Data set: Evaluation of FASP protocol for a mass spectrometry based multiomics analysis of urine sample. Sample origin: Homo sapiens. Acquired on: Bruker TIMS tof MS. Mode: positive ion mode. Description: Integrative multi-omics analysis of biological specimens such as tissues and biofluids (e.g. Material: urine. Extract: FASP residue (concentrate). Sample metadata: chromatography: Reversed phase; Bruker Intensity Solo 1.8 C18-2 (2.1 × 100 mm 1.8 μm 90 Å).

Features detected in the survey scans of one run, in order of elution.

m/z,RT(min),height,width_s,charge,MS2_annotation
476.1873,9.55,1.7e4,12,1,
478.2028,9.56,3.5e4,5,1,
463.2288,9.58,1.2e4,8,-,
328.2452,9.63,2.0e5,6,1,
287.1979,9.66,3.8e4,9,1,C19H27O2+
316.2453,9.70,1.8e4,4,1,CAR 10:0; C17H33NO4 [M+H]+
490.2029,9.70,1.4e4,6,1,
361.1977,9.73,1.2e4,8,1,
509.2700,9.74,1.3e4,10,1,C27H41O9+
602.2938,9.77,1.3e4,8,1,
328.2452,9.79,3.8e4,5,1,
330.2607,9.79,2.4e4,6,-,CAR 11:0; C18H35NO4 [M+H]+
479.2061,9.79,1.2e4,9,-,
553.2891,9.80,4.8e4,5,1,
201.0528,9.86,7.1e4,9,1,
290.0996,9.86,4.9e4,9,1,C15H16NO5+
465.2441,9.87,2.4e4,9,1,
302.1724,9.87,1.5e4,9,1,
624.3319,9.87,1.2e4,9,1,
478.2027,9.88,4.8e4,9,-,
235.1671,9.94,1.3e4,9,-,C15H23O2+
451.1897,9.94,1.2e4,10,1,
353.0986,9.95,1.5e4,9,1,
330.2609,9.95,5.3e4,5,1,CAR 11:0; C18H35NO4 [M+H]+
182.1159,9.99,1.4e4,8,-,
307.1987,10.00,1.0e5,8,1,C17H27N2O3+
635.3718,10.00,1.8e4,7,1,
329.1801,10.01,3.1e4,7,1,
401.2133,10.03,1.3e4,5,1,
459.2158,10.03,1.3e4,10,1,
555.3046,10.04,2.0e4,5,1,
482.2340,10.05,1.9e4,13,-,
274.2715,10.09,7.9e5,6,-,C16H36NO2+
274.7392,10.09,2.2e4,5,-,
275.2748,10.10,2.9e5,5,1,
230.2456,10.16,5.8e5,5,1,
318.2973,10.16,3.3e4,5,1,C18H40NO3+
342.2607,10.18,4.7e4,5,1,CAR 12:1; C19H35NO4 [M+H]+
555.3047,10.21,2.1e5,5,1,
290.2864,10.24,1.6e4,5,-,
290.2662,10.27,3.5e5,5,1,C16H36NO3+
244.2612,10.29,6.5e4,5,1,C15H34NO+
687.3499,10.30,1.2e4,8,1,
355.1694,10.31,5.7e4,9,1,C16H28NaO7+
272.2558,10.33,5.9e4,5,1,C16H34NO2+
254.2455,10.33,2.8e4,5,1,C16H32NO+
237.1464,10.38,2.0e4,12,1,C14H21O3+
288.2872,10.40,2.4e4,5,1,C17H38NO2+
257.2240,10.43,6.8e4,10,-,
302.2661,10.44,9.8e4,6,1,
535.2828,10.52,1.9e4,10,1,
258.2274,10.52,1.5e4,4,1,
288.2869,10.58,4.2e4,4,1,C17H38NO2+
194.0073,10.63,1.4e4,10,1,
212.0178,10.64,6.0e4,10,1,
557.3200,10.65,1.6e4,5,1,
414.2083,10.70,1.2e4,10,1,
167.9919,10.72,2.1e4,10,1,C7H6NS2+
269.1357,10.75,2.7e4,7,1,
209.1152,10.76,9.1e4,15,1,C12H17O3+
251.1254,10.76,4.5e4,12,1,
467.1478,10.77,4.7e4,11,1,
255.2082,10.83,8.3e4,12,1,C19H27+
273.2186,10.83,5.8e4,12,1,
489.2411,10.83,4.4e4,12,1,
484.2858,10.83,3.3e4,10,1,
291.2290,10.83,3.1e4,10,1,C19H31O2+
527.2914,10.84,2.8e4,6,1,
757.4807,10.84,1.4e4,5,1,
431.2386,10.85,9.6e4,13,1,C25H35O6+
739.4703,10.86,2.0e4,6,-,
449.2491,10.86,1.8e4,12,1,
955.4931,10.96,1.3e4,5,1,
427.1558,10.98,1.3e4,8,1,
302.3023,11.07,1.5e4,5,1,C18H40NO2+
299.2339,11.13,1.5e4,5,1,C21H31O+
414.2961,11.22,1.2e4,10,-,
432.3065,11.30,1.4e4,9,1,C26H42NO4+
448.3014,11.44,1.3e5,10,1,C26H42NO5+
470.2830,11.44,2.5e4,9,1,
288.2506,11.45,3.0e4,8,1,C16H34NO3+
319.2237,11.49,1.5e4,5,-,
437.2103,11.65,1.5e4,6,1,
184.0715,11.70,1.3e4,2,-,
422.2508,11.99,1.4e4,5,1,
409.1582,12.27,3.7e4,10,1,
425.1320,12.27,1.6e4,10,1,
597.3590,12.31,1.2e4,10,1,
251.1256,12.49,1.6e4,10,1,
209.1154,12.57,3.7e4,11,1,
354.0971,13.07,2.0e4,22,1,C16H20NO6S+
502.2878,13.67,1.2e4,5,1,
354.0974,14.42,1.5e4,23,1,C16H20NO6S+
299.1591,15.30,2.5e4,11,1,
301.1382,15.98,1.9e4,12,1,
813.6767,16.47,1.8e4,228,-,SM 42:2;O2; C47H93N2O6P [M+H]+
759.5660,16.83,2.7e4,164,-,
758.5626,16.98,6.0e4,158,-,PC 34:2; C42H80NO8P [M+H]+
760.5768,17.01,3.3e4,151,1,
786.5929,17.17,1.3e4,167,-,PC 36:2; C44H84NO8P [M+H]+
